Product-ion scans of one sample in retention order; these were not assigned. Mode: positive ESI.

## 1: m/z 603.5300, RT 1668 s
#1 247.2428|20
#2 263.2721|27
#3 264.3013|20
#4 265.2695|100
#5 266.2543|19
#6 319.2580|36
#7 320.2883|40
#8 321.2982|27
#9 339.3302|30
#10 340.3109|13
#11 528.4980|25
#12 529.4870|24
#13 546.5369|27
#14 547.5206|13

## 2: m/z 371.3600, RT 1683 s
#1 135.1197|38
#2 162.1393|45
#3 190.1741|43
#4 204.1960|40
#5 216.1752|39
#6 234.2307|37
#7 243.1959|43
#8 244.2078|100
#9 245.2318|43
#10 258.2479|66
#11 259.2468|44
#12 260.2565|60
#13 274.2569|42
#14 288.3013|46

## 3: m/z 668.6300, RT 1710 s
#1 123.8903|2
#2 129.8941|2
#3 129.9236|3
#4 136.1402|2
#5 153.1916|2
#6 182.8923|3
#7 183.8746|3
#8 283.2641|100
#9 311.2954|98
#10 312.2989|5
#11 418.4939|3
#12 632.6435|3
#13 650.6476|12
#14 668.6216|79

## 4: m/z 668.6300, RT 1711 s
#1 283.2533|72
#2 283.9649|4
#3 311.3039|100
#4 312.3509|5
#5 369.3760|28
#6 370.3510|78
#7 371.3528|53
#8 395.3399|2
#9 550.4254|2
#10 581.5874|2
#11 609.3835|2
#12 632.7002|3
#13 650.6833|48
#14 651.5494|12

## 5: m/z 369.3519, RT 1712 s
#1 135.0998|55
#2 147.1371|44
#3 149.1325|36
#4 161.1487|70
#5 175.1517|44
#6 189.1726|47
#7 203.1550|50
#8 215.1824|35
#9 233.2440|62
#10 243.1988|100
#11 257.2201|58
#12 259.2241|58
#13 273.2681|44
#14 287.2738|59

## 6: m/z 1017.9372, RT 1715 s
#1 243.2006|2
#2 369.3730|100
#3 493.5031|9
#4 565.5326|7
#5 647.6525|26
#6 649.6447|59
#7 661.6783|2
#8 729.7579|4
#9 737.7303|3

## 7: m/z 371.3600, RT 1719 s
#1 135.1176|34
#2 162.1520|36
#3 190.1869|37
#4 204.1989|41
#5 216.2322|47
#6 234.2332|40
#7 244.2439|100
#8 245.2473|56
#9 258.2513|56
#10 259.2478|58
#11 260.2708|60
#12 274.2852|43
#13 288.3249|49
#14 289.3124|39

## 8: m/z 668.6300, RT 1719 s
#1 126.9276|5
#2 199.2232|5
#3 221.1278|4
#4 283.2642|100
#5 311.2956|96
#6 312.2980|5
#7 314.3919|5
#8 348.8756|4
#9 497.7658|4
#10 574.5611|4
#11 581.7938|4
#12 603.7040|5
#13 650.6451|11
#14 668.6203|64

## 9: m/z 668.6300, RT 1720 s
#1 283.2814|62
#2 297.2902|3
#3 312.3905|5
#4 369.3549|44
#5 370.3905|100
#6 371.3535|80
#7 538.3613|2
#8 608.5515|3
#9 609.5483|2
#10 610.4788|4
#11 650.7056|29
#12 651.6426|12
#13 659.6057|2

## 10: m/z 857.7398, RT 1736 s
#1 151.0760|14
#2 165.0916|100
#3 166.0950|9
#4 175.0760|28
#5 177.0917|15
#6 179.1074|43
#7 189.0918|10
#8 441.3746|48
#9 442.3775|16
#10 443.3899|15
#11 551.5062|9
#12 579.5367|15
#13 591.4427|10
#14 601.5189|12

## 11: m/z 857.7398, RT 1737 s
#1 179.1435|3
#2 189.1418|3
#3 245.1889|3
#4 415.3964|4
#5 417.4316|3
#6 429.4604|3
#7 441.4307|100
#8 442.1301|2
#9 443.4369|20
#10 573.5757|9
#11 579.5040|4
#12 591.5179|84
#13 593.5338|12
#14 601.6211|15

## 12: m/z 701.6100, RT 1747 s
#1 303.3092|100
#2 304.1990|69
#3 305.1792|5
#4 397.4199|2
#5 398.4222|3

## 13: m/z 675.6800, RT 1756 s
#1 305.2744|85
#2 306.2710|95
#3 307.3058|37
#4 369.3864|2
#5 370.3699|4
#6 371.4326|2
#7 657.5749|3
#8 658.5188|4
#9 675.6805|100

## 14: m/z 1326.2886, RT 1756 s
#1 757.5204|18
#2 1042.9329|24
#3 1174.5332|18
#4 1191.5321|34
#5 1219.7223|27
#6 1249.3893|20
#7 1266.8801|27
#8 1267.8982|24
#9 1270.3889|38
#10 1291.6040|22
#11 1295.4487|19
#12 1298.7510|23
#13 1309.6918|100
#14 1326.2747|89

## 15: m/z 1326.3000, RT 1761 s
#1 673.7891|10
#2 674.8794|11
#3 775.6993|5
#4 919.9237|5
#5 1166.4495|6
#6 1240.4371|8
#7 1252.7401|9
#8 1266.2151|6
#9 1267.2123|16
#10 1279.3911|6
#11 1283.1351|10
#12 1307.4619|5
#13 1308.8771|10
#14 1326.3118|100

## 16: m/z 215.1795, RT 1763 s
#1 59.0328|7
#2 105.1107|34
#3 107.1306|22
#4 119.1106|39
#5 121.1596|38
#6 131.1358|21
#7 133.1380|71
#8 145.1922|49
#9 147.1642|19
#10 159.1238|100
#11 169.0978|3
#12 173.2082|57
#13 187.1350|74
#14 197.0793|9

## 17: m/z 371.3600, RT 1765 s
#1 149.1206|39
#2 161.1434|43
#3 162.1701|51
#4 204.1975|37
#5 216.1739|45
#6 234.2547|38
#7 243.2364|40
#8 244.2523|100
#9 245.2267|48
#10 258.2313|66
#11 260.2700|66
#12 261.2291|39
#13 274.2703|42
#14 288.2838|53

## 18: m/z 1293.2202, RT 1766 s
#1 1040.8523|39
#2 1041.9713|90
#3 1042.9283|30
#4 1081.9955|32
#5 1111.9600|45
#6 1208.8866|31
#7 1233.8534|100
#8 1234.5475|51
#9 1236.3932|31
#10 1237.8833|27
#11 1248.3834|28
#12 1258.4845|33
#13 1275.9454|80
#14 1276.7301|42

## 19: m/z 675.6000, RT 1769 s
#1 305.2759|100
#2 306.2465|80
#3 307.2267|12
#4 369.3941|3
#5 370.4186|4
#6 675.5930|51

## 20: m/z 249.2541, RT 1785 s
#1 118.0985|29
#2 132.1291|100
#3 189.1367|2
#4 231.1061|11

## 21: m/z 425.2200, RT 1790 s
#1 123.0180|8
#2 267.2322|8
#3 295.0811|16
#4 308.9813|8
#5 311.1475|8
#6 337.2216|13
#7 343.2354|8
#8 351.1553|9
#9 365.1542|100
#10 367.1776|15
#11 389.2236|10
#12 406.5005|11
#13 407.3032|52
#14 408.3344|18

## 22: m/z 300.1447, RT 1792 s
#1 199.1610|41
#2 200.1768|40
#3 211.2245|10
#4 240.2568|27
#5 241.1561|11
#6 242.1053|7
#7 243.1092|6
#8 254.2112|9
#9 258.0118|16
#10 264.2567|12
#11 265.2054|6
#12 272.2502|8
#13 282.1766|77
#14 283.1812|100

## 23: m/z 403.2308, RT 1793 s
#1 283.3053|100
#2 329.1091|21
#3 343.1502|4
#4 361.2411|3
#5 384.3459|4
#6 385.3100|10
#7 386.2439|2

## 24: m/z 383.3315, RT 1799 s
#1 123.0399|8
#2 157.1260|10
#3 163.2105|9
#4 247.2267|8
#5 253.1248|17
#6 267.3132|8
#7 295.1841|13
#8 301.2905|11
#9 309.2626|8
#10 323.1834|28
#11 325.1817|12
#12 327.1028|23
#13 337.2983|8
#14 365.3238|100

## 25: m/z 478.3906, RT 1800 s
#1 393.1689|25
#2 417.2611|15
#3 418.2300|47
#4 419.1739|24
#5 420.2946|23
#6 421.1876|21
#7 433.3922|14
#8 435.1552|13
#9 442.1194|13
#10 443.1981|26
#11 459.3288|19
#12 460.3547|77
#13 461.3090|100
#14 469.5608|13

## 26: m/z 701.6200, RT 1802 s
#1 305.2143|100
#2 397.3986|6
#3 455.2161|3
#4 538.4899|3
#5 571.4069|5
#6 613.4258|3
#7 616.4703|3
#8 641.5237|7
#9 643.2518|6
#10 665.3482|3
#11 666.3555|3
#12 682.7072|3
#13 683.5661|14
#14 684.5065|15

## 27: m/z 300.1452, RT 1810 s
#1 199.1088|42
#2 200.0878|32
#3 212.2688|6
#4 240.1325|24
#5 242.1064|9
#6 244.1224|9
#7 255.1788|5
#8 258.0029|20
#9 258.9506|7
#10 264.1902|11
#11 265.2477|7
#12 272.2221|16
#13 282.1620|100
#14 283.1510|95

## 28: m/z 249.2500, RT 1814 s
#1 118.0884|27
#2 132.1296|100
#3 231.1544|12

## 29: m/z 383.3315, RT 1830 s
#1 123.0491|8
#2 137.0728|6
#3 157.0958|10
#4 247.2783|12
#5 251.1816|7
#6 253.1693|18
#7 295.0637|17
#8 301.2218|8
#9 309.2664|8
#10 323.1445|28
#11 325.1926|8
#12 327.0569|26
#13 347.2690|6
#14 365.2938|100

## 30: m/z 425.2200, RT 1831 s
#1 123.0582|9
#2 237.1798|7
#3 295.1423|12
#4 323.1428|7
#5 337.2372|11
#6 343.2120|8
#7 365.1516|100
#8 366.2419|7
#9 367.1086|16
#10 379.0961|7
#11 389.2256|8
#12 406.4730|14
#13 407.2838|49
#14 408.2838|16

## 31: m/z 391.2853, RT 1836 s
#1 71.0948|18
#2 113.0680|35
#3 114.0828|15
#4 148.9785|100
#5 150.0056|53
#6 166.9810|23
#7 168.0758|9
#8 261.1827|11
#9 262.0636|20
#10 279.1032|50
#11 280.1162|89
#12 332.1644|15
#13 374.2050|28
#14 375.1942|25

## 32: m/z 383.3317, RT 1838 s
#1 137.0812|10
#2 157.1063|12
#3 163.1741|10
#4 239.1745|8
#5 247.2426|15
#6 253.1083|22
#7 295.1946|19
#8 301.2189|13
#9 309.2328|8
#10 323.2713|25
#11 325.3064|11
#12 327.1184|30
#13 347.3660|8
#14 365.3339|100

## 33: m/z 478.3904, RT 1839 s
#1 348.2145|10
#2 391.4118|10
#3 393.1023|24
#4 417.4164|13
#5 418.1807|34
#6 419.1373|40
#7 420.1297|19
#8 421.1885|27
#9 433.3481|11
#10 435.0787|11
#11 442.2007|11
#12 443.1814|22
#13 460.3367|86
#14 461.2365|100

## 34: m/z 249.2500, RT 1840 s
#1 118.1093|27
#2 132.1096|100
#3 189.1139|3
#4 207.1819|3
#5 231.1166|10

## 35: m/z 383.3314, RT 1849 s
#1 123.1069|1
#2 157.1692|1
#3 163.1162|1
#4 239.0973|1
#5 247.2209|1
#6 253.1249|2
#7 271.2742|1
#8 295.2718|2
#9 301.1951|1
#10 323.1742|3
#11 325.1010|1
#12 327.0709|3
#13 365.2960|11
#14 383.3281|100

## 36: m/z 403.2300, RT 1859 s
#1 283.2640|100
#2 284.2321|27
#3 313.3341|2
#4 329.1130|34
#5 343.1204|6
#6 345.2434|3
#7 357.2563|2
#8 361.1951|3
#9 367.2872|2
#10 384.3126|6
#11 385.2931|15
#12 386.1907|4

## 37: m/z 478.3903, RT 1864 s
#1 293.1823|9
#2 391.2165|16
#3 393.1199|14
#4 415.2149|9
#5 417.4734|12
#6 418.2254|28
#7 419.2161|34
#8 420.2960|15
#9 421.1727|24
#10 435.3451|10
#11 443.3822|21
#12 460.2155|100
#13 461.2988|94
#14 469.6943|11

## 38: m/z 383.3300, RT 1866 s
#1 157.1792|10
#2 163.1217|9
#3 225.2461|7
#4 247.2175|12
#5 251.1799|9
#6 253.0881|20
#7 271.1887|8
#8 295.1633|13
#9 301.1800|10
#10 323.1756|26
#11 325.1635|9
#12 327.1415|28
#13 347.3480|7
#14 365.2561|100

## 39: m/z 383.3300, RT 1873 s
#1 123.0586|8
#2 137.1412|8
#3 157.1180|9
#4 239.2394|7
#5 247.2629|13
#6 253.1877|16
#7 269.1317|8
#8 295.1619|12
#9 301.2174|9
#10 309.2054|9
#11 323.2811|23
#12 325.2655|10
#13 327.1161|32
#14 365.2911|100

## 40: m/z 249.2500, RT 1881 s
#1 118.1175|31
#2 132.1518|100
#3 189.0438|2
#4 203.1630|2
#5 231.1505|11

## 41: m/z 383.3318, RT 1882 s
#1 157.0742|11
#2 163.1271|9
#3 239.1581|9
#4 247.2366|12
#5 253.1319|17
#6 295.1624|15
#7 301.1821|10
#8 323.1950|21
#9 325.2018|9
#10 327.1243|27
#11 337.3184|8
#12 347.2077|8
#13 365.2393|100
#14 366.1278|10

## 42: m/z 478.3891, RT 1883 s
#1 347.2846|10
#2 391.2751|12
#3 393.1671|19
#4 417.3858|11
#5 418.2829|24
#6 419.1908|39
#7 420.3081|21
#8 421.2480|26
#9 435.2466|10
#10 442.4220|12
#11 443.3597|20
#12 459.5593|21
#13 460.3691|68
#14 461.2857|100

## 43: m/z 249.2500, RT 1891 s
#1 118.1027|28
#2 132.0921|100
#3 189.0064|2
#4 203.1643|2
#5 231.0955|11

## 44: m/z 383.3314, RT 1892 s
#1 123.1132|1
#2 157.1120|1
#3 163.1792|1
#4 239.1319|1
#5 247.2214|1
#6 253.0731|2
#7 271.2217|1
#8 295.1184|2
#9 323.1389|4
#10 324.9172|1
#11 327.0858|3
#12 337.1870|1
#13 365.3062|11
#14 383.3296|100

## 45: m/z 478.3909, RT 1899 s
#1 391.2692|8
#2 393.2662|12
#3 417.3366|9
#4 418.1761|23
#5 419.1716|18
#6 420.1813|12
#7 421.1454|10
#8 433.3568|6
#9 435.1670|8
#10 443.1868|17
#11 460.3289|38
#12 461.2655|57
#13 469.4878|8
#14 478.3966|100

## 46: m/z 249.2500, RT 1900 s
#1 118.0997|27
#2 132.1026|100
#3 189.0868|2
#4 231.1155|11

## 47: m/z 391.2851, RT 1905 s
#1 71.0978|13
#2 113.0830|31
#3 114.0694|14
#4 148.9987|100
#5 150.0024|48
#6 167.0822|22
#7 261.0013|13
#8 262.1703|21
#9 279.1703|45
#10 280.1628|91
#11 332.1964|12
#12 374.2512|24
#13 375.2533|24
#14 391.2797|92

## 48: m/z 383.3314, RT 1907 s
#1 157.1903|12
#2 163.1505|10
#3 225.1916|8
#4 247.2615|12
#5 253.1618|16
#6 295.1461|14
#7 301.2154|9
#8 309.1740|8
#9 323.2302|20
#10 325.1713|10
#11 327.1117|23
#12 347.2569|7
#13 365.3153|100
#14 366.4064|8

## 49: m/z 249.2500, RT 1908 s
#1 118.1032|28
#2 132.0842|100
#3 203.1977|2
#4 207.1209|2
#5 231.1100|12
#6 249.2462|2

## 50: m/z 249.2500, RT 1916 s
#1 118.1325|28
#2 132.1184|100
#3 189.0964|3
#4 231.1307|10

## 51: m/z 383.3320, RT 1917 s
#1 157.1147|13
#2 163.2086|7
#3 239.1938|8
#4 247.1957|11
#5 251.1709|7
#6 253.1571|21
#7 295.1589|18
#8 301.2307|13
#9 309.2202|8
#10 323.2109|24
#11 325.3281|8
#12 327.1296|22
#13 337.1901|8
#14 365.3080|100

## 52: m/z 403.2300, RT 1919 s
#1 273.1099|2
#2 283.3220|100
#3 284.2448|28
#4 315.0652|2
#5 329.0743|32
#6 343.0009|6
#7 361.3265|3
#8 384.3105|6
#9 385.2482|16
#10 386.1393|4

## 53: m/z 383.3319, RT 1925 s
#1 123.0918|9
#2 137.1366|9
#3 157.1720|11
#4 163.1364|8
#5 247.1945|12
#6 253.0463|20
#7 295.0764|11
#8 301.1972|10
#9 309.2629|10
#10 323.1762|26
#11 325.1804|8
#12 327.1007|27
#13 347.3127|8
#14 365.2778|100

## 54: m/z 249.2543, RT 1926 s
#1 118.1019|32
#2 132.0897|100
#3 207.1158|2
#4 231.0948|11

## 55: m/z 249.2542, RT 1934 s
#1 118.0911|30
#2 132.1048|100
#3 189.1275|2
#4 203.1676|2
#5 231.0780|10

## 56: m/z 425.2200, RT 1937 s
#1 237.1927|7
#2 251.1635|6
#3 281.1821|6
#4 295.1669|14
#5 311.2133|8
#6 337.1897|12
#7 351.2892|6
#8 365.1887|100
#9 366.0752|7
#10 367.1248|14
#11 379.2804|10
#12 389.1481|9
#13 407.2911|52
#14 408.3105|21

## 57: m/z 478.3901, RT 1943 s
#1 365.3529|12
#2 391.2574|14
#3 393.3700|16
#4 417.4029|11
#5 418.2440|25
#6 419.1686|36
#7 420.3430|23
#8 421.1355|16
#9 442.2600|15
#10 443.2188|23
#11 459.4476|16
#12 460.3897|75
#13 461.2934|100
#14 469.5752|12

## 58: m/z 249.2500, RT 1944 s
#1 118.1399|26
#2 132.0958|100
#3 189.0548|3
#4 231.1310|11

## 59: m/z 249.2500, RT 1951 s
#1 118.1166|28
#2 132.1518|100
#3 231.1322|12

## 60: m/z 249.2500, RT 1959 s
#1 118.1189|28
#2 132.1499|100
#3 189.1680|2
#4 191.1904|2
#5 207.2223|2
#6 231.1371|10

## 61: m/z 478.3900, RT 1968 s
#1 365.1854|7
#2 391.2821|8
#3 393.2574|11
#4 417.3414|7
#5 418.2882|18
#6 419.2452|26
#7 420.3483|14
#8 421.3094|10
#9 435.3228|7
#10 442.2141|7
#11 443.2942|11
#12 460.4187|45
#13 461.2939|68
#14 478.3831|100

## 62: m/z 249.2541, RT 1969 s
#1 118.1284|29
#2 132.1320|100
#3 189.1713|3
#4 231.1694|10

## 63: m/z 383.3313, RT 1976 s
#1 157.1013|1
#2 163.0960|1
#3 247.2657|1
#4 253.2089|2
#5 271.2358|1
#6 295.1176|2
#7 301.2667|1
#8 323.2009|3
#9 325.1857|1
#10 327.1210|3
#11 347.2069|1
#12 365.2805|11
#13 366.3181|1
#14 383.3367|100

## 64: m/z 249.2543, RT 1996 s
#1 118.1244|29
#2 132.1328|100
#3 189.0960|2
#4 231.1773|11

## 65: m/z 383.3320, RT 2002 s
#1 123.0632|7
#2 157.1668|10
#3 163.1738|8
#4 247.2246|11
#5 253.2271|16
#6 295.2359|13
#7 301.2136|8
#8 309.2759|7
#9 323.2217|21
#10 325.1484|11
#11 327.1020|25
#12 337.1924|7
#13 365.3040|100
#14 366.3228|7

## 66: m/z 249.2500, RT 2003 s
#1 118.1245|27
#2 132.1169|100
#3 203.1353|3
#4 231.1898|11

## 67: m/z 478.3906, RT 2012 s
#1 365.1558|13
#2 391.2892|14
#3 393.2531|23
#4 415.1740|11
#5 418.3110|20
#6 419.2126|35
#7 420.2591|24
#8 421.2975|20
#9 433.4702|13
#10 443.2269|20
#11 459.4742|16
#12 460.3285|71
#13 461.3339|100
#14 469.4554|10

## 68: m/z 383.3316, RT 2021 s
#1 123.0594|11
#2 157.1821|10
#3 163.2045|10
#4 239.2860|9
#5 247.2567|13
#6 253.1915|21
#7 295.2629|15
#8 323.2684|30
#9 325.1933|12
#10 327.1363|27
#11 337.2189|10
#12 339.3021|7
#13 365.2719|100
#14 366.2869|9

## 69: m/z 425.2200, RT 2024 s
#1 267.1474|7
#2 281.1442|7
#3 295.1991|13
#4 309.2113|6
#5 337.2812|12
#6 343.1954|6
#7 351.2685|9
#8 365.2050|100
#9 367.1877|13
#10 381.0484|7
#11 383.2601|8
#12 406.4104|10
#13 407.2878|57
#14 408.3901|16

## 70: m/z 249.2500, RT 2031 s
#1 118.1116|26
#2 132.0982|100
#3 189.0878|3
#4 207.1200|2
#5 231.1586|11

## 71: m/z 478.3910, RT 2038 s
#1 365.2232|12
#2 393.1786|21
#3 415.3691|11
#4 416.2802|12
#5 418.2729|31
#6 419.2483|31
#7 420.2004|28
#8 421.2402|17
#9 442.3812|12
#10 443.3869|27
#11 459.5251|17
#12 460.4186|85
#13 461.3249|100
#14 469.3604|11

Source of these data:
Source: Homo sapiens
MS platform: LTQ Velos ETD
Sample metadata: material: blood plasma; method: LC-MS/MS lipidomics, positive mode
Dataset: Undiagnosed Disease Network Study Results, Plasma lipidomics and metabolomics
